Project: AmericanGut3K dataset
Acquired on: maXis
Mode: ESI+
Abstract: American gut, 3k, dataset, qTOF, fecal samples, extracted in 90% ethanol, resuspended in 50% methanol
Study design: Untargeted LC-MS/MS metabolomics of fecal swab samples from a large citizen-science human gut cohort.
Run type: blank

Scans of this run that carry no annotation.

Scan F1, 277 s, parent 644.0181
Vs (over 70%): [115.9576 136.9805 156.9899 333.0336 365.3733 369.1717 383.0436 493.1033 555.2537]
S (30 to 70%): [357.2386]

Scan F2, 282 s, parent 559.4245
Vs (over 70%): [117.0892]
S (30 to 70%): [340.0331 509.0562 541.3975 551.0756 559.4206]
M (10 to 30%): [236.0831 330.1855 395.7068 421.2061]

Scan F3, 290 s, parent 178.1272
Vs (over 70%): [119.0498]
S (30 to 70%): [142.9787 149.0083]
M (10 to 30%): [91.0517 120.0516 125.9616 130.9998 157.9520]

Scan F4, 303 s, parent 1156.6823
Vs (over 70%): [1156.6855]
M (10 to 30%): [212.1641 232.0918 425.2351 443.2570 538.3215 556.3414 601.3492 669.4158 945.5312]

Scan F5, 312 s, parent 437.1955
Vs (over 70%): [437.1961]
M (10 to 30%): [368.9805 416.0063]
W (up to 10%): [87.0522 172.9945 225.0040 332.0059 363.2562 412.0060 417.0293]

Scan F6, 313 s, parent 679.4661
Vs (over 70%): [679.4583]
M (10 to 30%): [618.5241]
W (up to 10%): [101.0544 221.0672 355.0531 457.0511 512.0598 657.0287 664.4302 676.5253]

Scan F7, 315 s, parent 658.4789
Vs (over 70%): [117.0905]
S (30 to 70%): [175.1312 233.1753]
M (10 to 30%): [292.2270 626.3066 658.4709]
W (up to 10%): [115.9556 144.9282 209.0833 276.9430]

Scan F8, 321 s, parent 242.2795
Vs (over 70%): [85.1037]
S (30 to 70%): [123.1151 139.1088 183.9740]
M (10 to 30%): [189.1597]

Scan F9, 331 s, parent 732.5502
Vs (over 70%): [117.0933 233.1760 716.5244 732.5516]
S (30 to 70%): [175.1366 187.0683 319.1902 329.1115 530.3995 542.3943]

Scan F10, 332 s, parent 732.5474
Vs (over 70%): [732.5511]
S (30 to 70%): [99.0797 143.9418]
M (10 to 30%): [247.0471 384.0885 393.2265 673.8923 688.0957 715.5014 729.7322]

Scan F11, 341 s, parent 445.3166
Vs (over 70%): [445.3120]
W (up to 10%): [115.0163 337.2133 369.1242 443.2946]

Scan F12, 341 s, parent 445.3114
Vs (over 70%): [445.3120]
M (10 to 30%): [137.0894 231.0815 397.2209]
W (up to 10%): [174.1588 208.0854 242.2811 398.2826]

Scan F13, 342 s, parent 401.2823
Vs (over 70%): [401.2863]
M (10 to 30%): [133.9706 399.2671]
W (up to 10%): [125.0207 178.1558 179.0399 234.8792 366.9876 368.0111 368.9971]

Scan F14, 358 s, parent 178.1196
Vs (over 70%): [178.1231]
S (30 to 70%): [119.0492]
W (up to 10%): [153.4827]

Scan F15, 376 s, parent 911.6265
Vs (over 70%): [911.6339]
M (10 to 30%): [869.1109]
W (up to 10%): [116.0782 117.0888 124.0834 131.0834 223.0674 455.2715 561.0765 879.3594]

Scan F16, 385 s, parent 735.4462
Vs (over 70%): [735.4534]
M (10 to 30%): [97.1029 689.4425]
W (up to 10%): [341.9683 355.2552 498.9800 576.8253 690.4418 732.9480 733.3094]

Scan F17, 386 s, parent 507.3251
Vs (over 70%): [507.3303]
W (up to 10%): [312.8420 375.7581 405.3030 407.2571 426.1663 427.7719 428.9937 491.7873 505.3346]

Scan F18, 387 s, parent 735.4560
Vs (over 70%): [735.4510]
M (10 to 30%): [87.0444 358.1961 631.3890 689.4481 733.4224]
W (up to 10%): [378.6506 400.0759 497.1884 733.5513]

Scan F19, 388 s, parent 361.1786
Vs (over 70%): [361.1819]
M (10 to 30%): [199.0706]
W (up to 10%): [131.0864 241.1708 297.3522 321.1019 322.8717 328.2656 338.9305 341.2573]

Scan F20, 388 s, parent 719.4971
Vs (over 70%): [719.4888]
W (up to 10%): [129.0523 151.1124 575.4905 659.6733 677.4455 705.0408 716.4009 717.2230 717.4572]

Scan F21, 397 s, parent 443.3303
Vs (over 70%): [443.3338]
M (10 to 30%): [80.9484]
W (up to 10%): [99.0466 104.9703 144.9833 211.0958 235.0125 273.9657 358.3070 435.8174]

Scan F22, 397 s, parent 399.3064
Vs (over 70%): [399.3093]
M (10 to 30%): [182.0672 193.0295]
W (up to 10%): [122.0709 133.9683 208.0960 279.9175 291.1347 293.1331 397.2740]

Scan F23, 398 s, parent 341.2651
Vs (over 70%): [341.2698]
S (30 to 70%): [103.0867]
M (10 to 30%): [217.1552]
W (up to 10%): [111.0783 202.8876 216.9141 233.0902 295.1918 327.2145 339.2888]

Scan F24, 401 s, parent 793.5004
Vs (over 70%): [793.4950]
M (10 to 30%): [747.4905]
W (up to 10%): [146.0875 343.8915 384.7404 393.2502 644.9344 666.0187 790.5784 791.5057]

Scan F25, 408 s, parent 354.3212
Vs (over 70%): [331.3038]
S (30 to 70%): [131.0906]
M (10 to 30%): [95.0130 99.0635 113.0776 115.0596 154.9848 313.2918 317.1996 332.3067]

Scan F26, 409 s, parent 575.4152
Vs (over 70%): [575.4122]
M (10 to 30%): [469.7628]
W (up to 10%): [90.9637 122.0615 242.2869 317.3011 405.9907 442.1205 573.3901]

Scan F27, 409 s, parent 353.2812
Vs (over 70%): [151.0936 331.3030]
S (30 to 70%): [77.0048 95.0144 113.0779 149.0985 177.1694 187.0553 236.8598 332.3039]

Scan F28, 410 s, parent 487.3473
Vs (over 70%): [117.0854 268.8348 300.2749 385.2256 394.1606 485.3586]
S (30 to 70%): [244.0321 383.2639 484.3940]

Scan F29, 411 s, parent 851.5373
Vs (over 70%): [851.5342]
W (up to 10%): [255.1154 284.2711 302.8284 395.0717 622.0560 702.5079 748.7769 779.7444 847.5981]

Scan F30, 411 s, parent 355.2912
Vs (over 70%): [77.0050 95.0885 131.0893 313.2900]
S (30 to 70%): [101.0418 117.0734 174.1374 331.3067 331.8289 352.3058]

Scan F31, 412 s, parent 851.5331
Vs (over 70%): [851.5369]
M (10 to 30%): [87.0437 805.5443]
W (up to 10%): [149.1210 263.2014 299.2647 371.2317 727.4045 806.5139 848.6020]

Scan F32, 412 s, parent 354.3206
Vs (over 70%): [77.0034 313.2870 331.2993]
S (30 to 70%): [95.0867 100.0753 131.0893 207.2108 258.8580 291.1870 331.8130]

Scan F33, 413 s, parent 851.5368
Vs (over 70%): [851.5338]
M (10 to 30%): [805.5303]
W (up to 10%): [87.0447 357.1780 437.2044 490.9509 743.9614 747.5104 759.5356 847.5670]

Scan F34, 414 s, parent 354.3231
Vs (over 70%): [313.2999 331.3026]
S (30 to 70%): [77.0042 105.0449 118.0771 123.0099 134.0906 141.1099 205.1667 215.0103]

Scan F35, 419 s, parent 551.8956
Vs (over 70%): [81.0292 117.0864 233.1776]
S (30 to 70%): [107.9645 157.1023 161.0697 186.1241 289.0521 429.2924 465.3509]

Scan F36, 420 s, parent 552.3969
Vs (over 70%): [168.1279 175.1318 488.1341 516.8577 543.3759]
S (30 to 70%): [117.0938 135.0898 186.1236 190.9005 448.2894]

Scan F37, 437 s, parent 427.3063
Vs (over 70%): [427.3055]
W (up to 10%): [109.0972 142.1182 163.1632 281.2458 301.1403 320.1631 359.0228 407.3279]

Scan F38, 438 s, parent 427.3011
Vs (over 70%): [427.3002]
W (up to 10%): [201.0228 212.1741 233.1683 301.1454 315.1536 336.3273 367.3279 385.7465 418.4361]

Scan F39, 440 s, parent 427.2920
Vs (over 70%): [177.1653 425.2234 425.2831]
S (30 to 70%): [123.1194 421.8281]

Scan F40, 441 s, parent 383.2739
Vs (over 70%): [383.2740]
W (up to 10%): [81.0724 87.0461 145.1345 208.9514 367.2587]

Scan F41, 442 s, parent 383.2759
Vs (over 70%): [383.2753]
M (10 to 30%): [87.0461]
W (up to 10%): [109.0630 198.8687 261.1341 339.1583 364.2110]

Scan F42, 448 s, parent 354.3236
Vs (over 70%): [331.3000]
S (30 to 70%): [332.3055]
M (10 to 30%): [77.0047 111.9649 113.0770 131.0898 167.1286 313.2933 338.3441]
W (up to 10%): [177.1834]

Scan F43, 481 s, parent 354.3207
Vs (over 70%): [331.3018]
S (30 to 70%): [354.3160]
M (10 to 30%): [77.0074 99.0588 129.0715 131.0897 139.1494 313.2928 332.3017 333.3179]

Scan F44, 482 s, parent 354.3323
Vs (over 70%): [331.3024]
M (10 to 30%): [89.0404 99.0629 332.3036 354.3293]
W (up to 10%): [75.0256 77.0029 85.1032 179.0659 310.3051]

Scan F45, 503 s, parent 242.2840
Vs (over 70%): [242.2846]
M (10 to 30%): [85.1004]

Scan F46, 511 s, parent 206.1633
Vs (over 70%): [191.1418]
M (10 to 30%): [192.1449]
W (up to 10%): [107.0709 166.1009]

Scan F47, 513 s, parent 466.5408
Vs (over 70%): [119.0811 137.1288 180.9961 209.0352 227.0046 227.0432 233.1829 267.0107 393.3346 404.1972]

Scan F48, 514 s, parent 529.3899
Vs (over 70%): [117.0904 175.1314]
M (10 to 30%): [108.0843 119.0829 120.0812 146.1123 233.1735 251.1889 425.3157 527.3990]

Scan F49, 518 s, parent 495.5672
Vs (over 70%): [495.5634]
S (30 to 70%): [98.9831 175.0528 493.5533]
M (10 to 30%): [229.2091 269.2979 270.3195 341.0972 479.0477 493.5099]

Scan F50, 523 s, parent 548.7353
Vs (over 70%): [117.0920]
S (30 to 70%): [175.1326]
M (10 to 30%): [146.1070 166.1278 187.1094 233.1732 282.2804 291.2174 311.2939 353.1574]

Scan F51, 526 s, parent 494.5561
Vs (over 70%): [88.1136 98.9854 119.0834 277.8028 355.3246 435.1350 465.3906]
S (30 to 70%): [89.0571 139.1115 243.2812]

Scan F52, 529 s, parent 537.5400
Vs (over 70%): [282.2779]
S (30 to 70%): [537.5364]
M (10 to 30%): [87.0440 117.0921 281.2970 283.2830 299.3032 355.0652 371.0989]
W (up to 10%): [266.9899]

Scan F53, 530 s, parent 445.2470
Vs (over 70%): [443.3410]
S (30 to 70%): [443.2854]
M (10 to 30%): [81.0717 95.0811 115.0737 149.1255 167.0723 179.0727 430.0836 431.0748]

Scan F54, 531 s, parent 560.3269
Vs (over 70%): [84.0444 117.0874 319.1430]
S (30 to 70%): [108.0811 177.1256 185.1503 310.3117 438.2861 467.3120 554.3815]

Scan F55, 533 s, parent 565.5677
Vs (over 70%): [565.5703]
S (30 to 70%): [282.2792 310.3088]
M (10 to 30%): [117.0897]
W (up to 10%): [175.1343 215.1474 283.2813 311.3167 327.3364 563.3264]

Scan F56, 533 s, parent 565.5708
Vs (over 70%): [310.3103 565.5653]
S (30 to 70%): [282.2816]
M (10 to 30%): [87.0427 117.0901 233.1754 281.2977 283.2796 299.2981 327.3420]

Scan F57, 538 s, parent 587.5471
Vs (over 70%): [587.5521]
M (10 to 30%): [87.0425 363.0644 586.0368]
W (up to 10%): [117.0875 224.1777 253.8459 520.3904 531.2347 558.0092]

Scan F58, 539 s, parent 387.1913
Vs (over 70%): [93.0696 136.8850 339.3468 385.2493]
S (30 to 70%): [97.0606 110.1053 201.7944 206.1144 341.1873 385.1425]

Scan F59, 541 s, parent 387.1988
Vs (over 70%): [387.1971]
M (10 to 30%): [152.0578 295.1956 341.1001 385.2520 385.3451]
W (up to 10%): [167.0571 299.1423 339.3544 385.2930]

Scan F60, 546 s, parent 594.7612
Vs (over 70%): [117.0912]
S (30 to 70%): [175.1321 310.3156]
M (10 to 30%): [81.0284 87.0425 186.1215 203.1256 233.1668 244.1684 291.2119]
